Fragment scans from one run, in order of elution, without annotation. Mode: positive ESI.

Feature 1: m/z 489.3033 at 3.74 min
489.304 100.0, 264.040 10.2, 184.074 3.3, 360.060 1.0, 253.136 0.7, 282.929 0.7, 262.011 0.6, 86.097 0.6, 232.110 0.5

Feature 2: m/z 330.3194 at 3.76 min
268.264 100.0, 269.267 75.9, 98.985 45.6, 270.270 4.2, 176.989 3.5, 302.867 2.9, 258.877 2.3, 174.992 2.2, 330.318 2.1

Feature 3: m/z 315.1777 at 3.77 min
315.177 100.0, 254.211 51.0, 254.247 38.3, 256.879 30.6, 300.869 28.5, 269.029 14.7, 282.858 7.0, 269.267 5.9, 257.881 4.9, 238.869 3.7, 269.133 3.7, 301.869 3.4, 255.215 3.4, 67.062 3.1, 218.067 2.8, 176.868 2.5, 255.251 2.4, 270.031 2.2, 241.033 2.1, 84.081 2.1, 190.072 2.0, 172.942 1.9, 174.940 1.1, 261.855 1.1, 217.022 1.0

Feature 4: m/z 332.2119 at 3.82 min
332.212 100.0, 98.985 42.1, 270.270 30.2, 210.056 12.0, 228.067 8.3, 269.267 7.5, 304.865 7.5, 260.875 6.1, 176.990 4.5, 268.264 3.4, 286.854 2.9, 261.857 2.9, 303.867 2.8, 100.989 2.3, 271.273 2.3, 259.878 2.2, 264.879 1.9, 270.208 1.7

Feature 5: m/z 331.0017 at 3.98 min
269.267 100.0, 98.985 62.6, 268.263 14.6, 270.270 9.5, 302.867 5.2, 176.989 5.1, 258.877 4.2, 174.992 3.2

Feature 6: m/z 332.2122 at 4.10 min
332.212 100.0, 98.985 47.6, 270.270 38.5, 210.056 15.2, 269.267 12.3, 228.067 10.6, 260.875 7.7, 304.865 7.7, 176.989 4.7, 268.264 4.4, 303.867 3.7, 271.273 3.7, 261.856 1.9, 259.877 1.8, 70.066 1.8

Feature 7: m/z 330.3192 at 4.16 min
268.264 100.0, 269.267 74.0, 98.985 37.6, 270.270 3.6, 330.319 3.3, 176.989 3.1, 302.867 2.6, 258.878 2.2

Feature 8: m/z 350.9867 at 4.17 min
101.060 100.0, 350.988 22.9, 274.980 18.9, 139.015 17.6, 290.246 14.4, 59.050 11.8, 272.983 11.3, 274.872 8.4, 196.975 5.6

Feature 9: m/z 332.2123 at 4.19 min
332.212 100.0, 98.985 41.2, 270.270 41.1, 210.056 12.9, 269.267 11.4, 304.864 8.2, 228.067 7.8, 260.875 6.8, 268.263 5.1, 271.272 4.6, 176.989 4.1, 66.916 3.0, 259.878 2.0, 286.854 1.9, 303.867 1.9, 261.857 1.8

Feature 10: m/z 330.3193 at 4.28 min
268.263 100.0, 269.267 62.2, 98.985 29.2, 270.270 2.9, 176.989 2.5, 302.867 2.2, 330.320 2.0

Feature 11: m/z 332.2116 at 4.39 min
332.212 100.0, 270.270 42.2, 98.985 39.0, 210.056 13.5, 269.267 11.7, 228.067 7.0, 304.865 6.4, 260.875 6.1, 268.263 4.9, 271.272 4.6, 176.989 3.1, 303.868 2.7, 286.856 2.3, 100.989 2.2, 70.065 1.9, 259.878 1.9, 261.856 1.6

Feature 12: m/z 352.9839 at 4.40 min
101.060 100.0, 274.980 63.9, 59.050 52.1, 352.984 49.2, 139.015 48.9, 102.064 42.7, 276.978 33.8, 276.870 31.2, 127.033 25.2, 291.249 23.6, 266.896 22.0, 198.972 8.3, 131.046 8.1, 109.102 6.4, 328.828 6.4, 214.872 6.3, 128.040 5.9, 236.880 5.9, 231.044 5.8, 210.093 5.7, 185.975 5.1

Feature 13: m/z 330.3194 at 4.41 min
268.264 100.0, 269.267 58.7, 98.985 21.8, 270.270 2.3, 330.319 2.2

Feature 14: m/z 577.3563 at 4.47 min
577.355 100.0, 505.329 2.5, 482.918 2.4, 91.058 2.0, 356.344 2.0, 167.193 1.8

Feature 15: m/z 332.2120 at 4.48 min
332.212 100.0, 270.270 51.5, 98.985 40.8, 269.267 14.0, 210.056 13.7, 228.067 8.8, 268.264 6.5, 260.875 6.3, 304.864 6.1, 271.273 4.9, 176.989 3.6, 303.865 2.6, 286.854 2.5, 259.878 1.6, 261.856 1.6

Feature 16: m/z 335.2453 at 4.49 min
274.193 100.0, 238.217 73.7, 98.985 43.2, 173.021 20.1, 306.862 16.1, 262.874 15.7, 261.037 14.6, 289.132 10.3, 275.197 10.1, 109.029 9.6, 303.142 8.6, 266.879 7.3, 241.918 7.1, 324.836 4.2, 288.854 3.7, 81.034 3.5, 238.239 3.2, 307.144 3.1, 123.055 2.9, 239.221 2.8, 149.023 2.8, 249.103 2.7, 57.034 2.1, 306.831 2.1, 57.071 2.1

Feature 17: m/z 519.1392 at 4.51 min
299.062 100.0, 167.056 43.6, 91.058 33.9, 344.976 27.6, 239.095 12.6, 149.045 12.3, 300.062 11.2, 359.027 11.1, 281.050 10.3, 447.294 6.2, 73.047 5.1, 114.884 2.7, 303.734 2.7, 228.811 2.6

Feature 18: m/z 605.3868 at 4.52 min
605.388 100.0, 65.002 1.4, 67.098 1.3, 236.043 1.3, 72.099 1.3

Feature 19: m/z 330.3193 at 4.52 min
268.264 100.0, 269.267 64.9, 98.985 19.2, 270.270 2.5, 330.320 2.3

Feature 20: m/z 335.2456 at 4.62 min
274.193 100.0, 238.217 61.1, 98.985 40.0, 262.874 14.7, 173.022 14.3, 306.863 13.8, 261.036 11.3, 289.132 9.4, 303.142 8.6, 324.837 7.2, 241.918 7.0, 109.029 6.7, 275.197 5.6, 163.061 3.3, 81.034 3.1, 239.221 3.0, 123.056 2.8, 127.039 2.6, 307.143 2.5, 59.050 2.1

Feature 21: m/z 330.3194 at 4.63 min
268.263 100.0, 269.267 77.6, 98.985 20.3, 330.319 3.0, 270.270 2.7

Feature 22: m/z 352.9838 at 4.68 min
101.060 100.0, 274.980 60.1, 352.985 49.6, 59.050 47.9, 102.063 38.3, 139.015 38.0, 291.247 32.7, 276.977 28.5, 276.869 25.1, 266.896 18.7, 127.033 10.6, 196.975 6.8, 324.838 6.6, 254.887 6.2, 201.056 5.9, 329.003 5.4, 57.071 5.3, 290.247 5.2, 81.070 4.8, 217.021 4.8, 198.973 4.8, 87.044 4.4, 252.001 4.2

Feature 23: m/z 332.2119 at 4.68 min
332.212 100.0, 270.270 66.8, 98.985 39.8, 269.267 20.2, 210.056 11.4, 304.864 9.2, 228.067 8.0, 268.263 7.8, 260.875 7.2, 271.273 6.8, 176.989 3.9, 303.867 2.7, 286.856 2.7, 259.878 2.2, 261.857 2.2, 100.989 2.1, 270.207 1.7

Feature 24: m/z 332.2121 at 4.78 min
332.212 100.0, 270.270 79.4, 98.985 40.0, 269.267 20.5, 210.056 11.1, 304.864 8.3, 228.067 7.8, 271.273 7.5, 268.263 7.4, 260.875 6.9, 176.989 3.3, 303.866 2.6, 286.854 2.4, 259.877 2.1, 100.989 1.8, 261.856 1.6

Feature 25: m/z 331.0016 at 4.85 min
269.267 100.0, 98.985 22.1, 268.263 14.9, 270.270 10.8, 302.867 2.2

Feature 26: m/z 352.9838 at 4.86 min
101.060 100.0, 352.985 57.3, 274.979 44.7, 59.050 42.7, 291.249 38.5, 139.015 35.9, 102.064 26.2, 276.871 19.6, 266.896 18.8, 276.977 16.3, 127.033 15.3, 198.971 9.3, 214.870 7.2, 217.021 6.3, 131.045 5.6, 294.205 4.6, 277.871 4.6, 290.245 4.4, 70.066 4.4, 57.071 4.3, 236.878 4.2, 87.953 3.9, 118.864 3.6

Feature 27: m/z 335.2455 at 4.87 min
274.193 100.0, 238.216 55.4, 98.985 37.7, 306.863 16.5, 173.021 14.7, 262.874 13.3, 261.038 12.1, 303.142 9.4, 289.132 9.0, 241.919 8.1, 109.029 7.5, 275.198 6.8, 324.836 5.8, 307.143 3.8, 274.222 3.7, 149.023 3.7, 288.852 3.2, 298.873 3.0, 249.102 3.0, 238.239 2.7, 272.876 2.7, 239.220 2.5, 81.034 2.4, 57.071 2.4, 59.050 2.3, 266.878 2.3, 123.056 2.3, 163.061 2.1

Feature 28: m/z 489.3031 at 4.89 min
489.305 100.0, 264.040 11.0, 184.074 3.2, 112.927 0.7, 116.965 0.7

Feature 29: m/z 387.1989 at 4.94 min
287.147 100.0, 387.197 64.7, 59.061 39.5, 274.953 36.9, 149.023 13.4, 247.094 7.5, 212.953 7.0, 60.082 5.8, 263.090 5.7, 278.870 5.4, 256.943 5.3, 297.167 3.1, 288.150 2.9, 229.105 2.9, 255.157 2.5, 274.984 2.4, 289.014 2.1

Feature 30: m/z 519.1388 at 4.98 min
299.062 100.0, 167.056 46.6, 91.058 35.6, 344.976 33.2, 300.062 21.1, 239.095 12.1, 359.028 11.0, 281.051 11.0, 447.292 10.1, 73.047 4.9, 149.046 4.4, 225.045 4.2, 287.148 3.9, 415.039 3.9, 89.060 3.2, 397.866 2.9, 223.062 2.8, 134.920 2.7

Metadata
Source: Bathymodiolus brooksi
Mass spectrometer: Q Exactive
Preparation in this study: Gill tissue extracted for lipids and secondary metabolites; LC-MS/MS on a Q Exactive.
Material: gill tissue
Dataset: Bathymodiolus comp
